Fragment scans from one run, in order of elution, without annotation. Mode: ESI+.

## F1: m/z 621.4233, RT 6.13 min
- faint, below 10%: 475.5443,362.1001,355.0674,147.1855,102.9928,59.9830
- moderate, 10-40%: 621.4191,185.1596
- intense, above 40% of base peak: 183.1625,74.0971

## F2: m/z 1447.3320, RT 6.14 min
- faint, below 10%: 1083.7062,792.6798,744.1353,667.9478,603.1885,349.2267,303.3380
- moderate, 10-40%: 220.1467,220.1228
- intense, above 40% of base peak: 1447.3505

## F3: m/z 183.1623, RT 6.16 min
- faint, below 10%: 131.9744,72.9378,57.0706
- moderate, 10-40%: 113.9640
- intense, above 40% of base peak: 74.0970

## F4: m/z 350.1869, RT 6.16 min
- faint, below 10%: 325.2459
- moderate, 10-40%: 96.0790
- intense, above 40% of base peak: 132.0553,74.0971

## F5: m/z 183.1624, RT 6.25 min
- faint, below 10%: 131.9744,72.9379,57.0706
- moderate, 10-40%: 113.9640
- intense, above 40% of base peak: 74.0971

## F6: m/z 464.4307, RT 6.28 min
- faint, below 10%: 303.3271,271.9438,159.8659
- moderate, 10-40%: 57.0705
- intense, above 40% of base peak: 74.0971

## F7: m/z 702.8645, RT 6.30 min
- faint, below 10%: 362.9247,303.3400,294.9409,89.0604,80.9480,59.0498
- moderate, 10-40%: 129.9874
- intense, above 40% of base peak: 226.9517,158.9644,90.9771

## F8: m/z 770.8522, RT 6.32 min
- faint, below 10%: 432.2040,169.9374,129.9873,128.0312
- moderate, 10-40%: 362.9244,303.3275
- intense, above 40% of base peak: 226.9517,158.9644,90.9772

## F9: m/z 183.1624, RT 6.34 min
- faint, below 10%: 159.9694,131.9743,72.9379,57.0706
- moderate, 10-40%: 113.9639
- intense, above 40% of base peak: 74.0971

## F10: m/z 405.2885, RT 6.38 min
- faint, below 10%: 303.3330,266.7395,185.1593,110.0555,92.0530,90.9769,80.9484,52.9341
- moderate, 10-40%: 82.9453
- intense, above 40% of base peak: 74.0971

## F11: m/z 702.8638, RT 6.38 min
- faint, below 10%: 362.9251,294.9391,226.9274,129.9875,89.0599,80.9483
- moderate, 10-40%: 303.3407
- intense, above 40% of base peak: 226.9517,158.9642,90.9771

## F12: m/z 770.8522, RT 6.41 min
- faint, below 10%: 526.5455,362.9273,303.3472,303.3120,265.9620,129.9877,59.0497
- intense, above 40% of base peak: 226.9515,158.9641,90.9772

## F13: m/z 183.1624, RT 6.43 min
- faint, below 10%: 159.9689,72.9377,57.0706
- moderate, 10-40%: 131.9742,113.9641
- intense, above 40% of base peak: 74.0971

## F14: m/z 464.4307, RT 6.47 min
- faint, below 10%: 247.8064,137.8609
- moderate, 10-40%: 57.0707
- intense, above 40% of base peak: 74.0971

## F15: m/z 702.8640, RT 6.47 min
- faint, below 10%: 362.9259,129.9874,89.0601
- moderate, 10-40%: 303.3309
- intense, above 40% of base peak: 226.9516,158.9643,90.9772

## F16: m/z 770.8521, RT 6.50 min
- faint, below 10%: 362.9269,341.9905,303.3192,294.9391,265.9609,129.9874,53.9191
- intense, above 40% of base peak: 226.9516,158.9640,90.9772

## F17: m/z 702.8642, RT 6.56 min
- faint, below 10%: 362.9244,303.3520,303.3118,129.9876,89.0601,59.0498
- intense, above 40% of base peak: 226.9516,158.9643,90.9772

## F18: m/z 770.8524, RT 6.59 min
- faint, below 10%: 303.3440,294.9390,265.9621,129.9875
- moderate, 10-40%: 362.9255
- intense, above 40% of base peak: 226.9515,158.9641,90.9772

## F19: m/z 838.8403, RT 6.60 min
- faint, below 10%: 614.8405,430.9139,322.8486,129.9877,59.0499
- moderate, 10-40%: 362.9263,74.0971
- intense, above 40% of base peak: 226.9514,158.9642,90.9772

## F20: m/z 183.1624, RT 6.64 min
- faint, below 10%: 159.9692,131.9748,90.9483,72.9377,57.0705
- moderate, 10-40%: 113.9638
- intense, above 40% of base peak: 74.0970

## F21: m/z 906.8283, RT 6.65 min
- faint, below 10%: 458.4467,430.9142,303.3252,294.9384,207.0557,129.9880
- moderate, 10-40%: 362.9249
- intense, above 40% of base peak: 226.9515,158.9642,90.9772

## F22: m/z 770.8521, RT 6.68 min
- faint, below 10%: 362.9288,303.3263,129.9874
- intense, above 40% of base peak: 226.9516,158.9642,90.9771

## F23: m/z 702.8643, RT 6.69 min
- faint, below 10%: 362.9247,303.3185,129.9874,89.0601
- intense, above 40% of base peak: 226.9516,158.9642,90.9771

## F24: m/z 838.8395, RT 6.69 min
- faint, below 10%: 430.9136,303.3141,294.9368,265.9650,129.9878,74.0970
- moderate, 10-40%: 362.9264
- intense, above 40% of base peak: 226.9517,158.9641,90.9772

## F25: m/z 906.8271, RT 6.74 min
- faint, below 10%: 430.9164,412.0163,303.3510,303.3110,294.9393,129.9880
- moderate, 10-40%: 362.9266
- intense, above 40% of base peak: 226.9517,158.9643,90.9772

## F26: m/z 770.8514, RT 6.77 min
- faint, below 10%: 362.9272,303.3275,294.9378,129.9877
- intense, above 40% of base peak: 226.9516,158.9642,90.9772

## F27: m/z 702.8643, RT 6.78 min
- faint, below 10%: 362.9243,219.2783,129.9871,89.0599
- intense, above 40% of base peak: 226.9514,158.9641,90.9771

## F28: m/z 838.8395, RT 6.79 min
- faint, below 10%: 430.9142,294.9395,129.9874
- moderate, 10-40%: 362.9249
- intense, above 40% of base peak: 226.9515,158.9641,90.9772

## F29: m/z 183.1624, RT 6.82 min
- faint, below 10%: 159.9685,131.9743,72.9376,57.0705
- moderate, 10-40%: 113.9641
- intense, above 40% of base peak: 74.0970

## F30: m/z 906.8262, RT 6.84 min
- faint, below 10%: 430.9124,303.3388,294.9377
- moderate, 10-40%: 362.9267
- intense, above 40% of base peak: 226.9514,158.9641,90.9771

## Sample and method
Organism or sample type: Bacillus subtilis
Treatment: sulfamethoxazole
Project: ChemProp2-Xenobiotic Metabolism
Tags: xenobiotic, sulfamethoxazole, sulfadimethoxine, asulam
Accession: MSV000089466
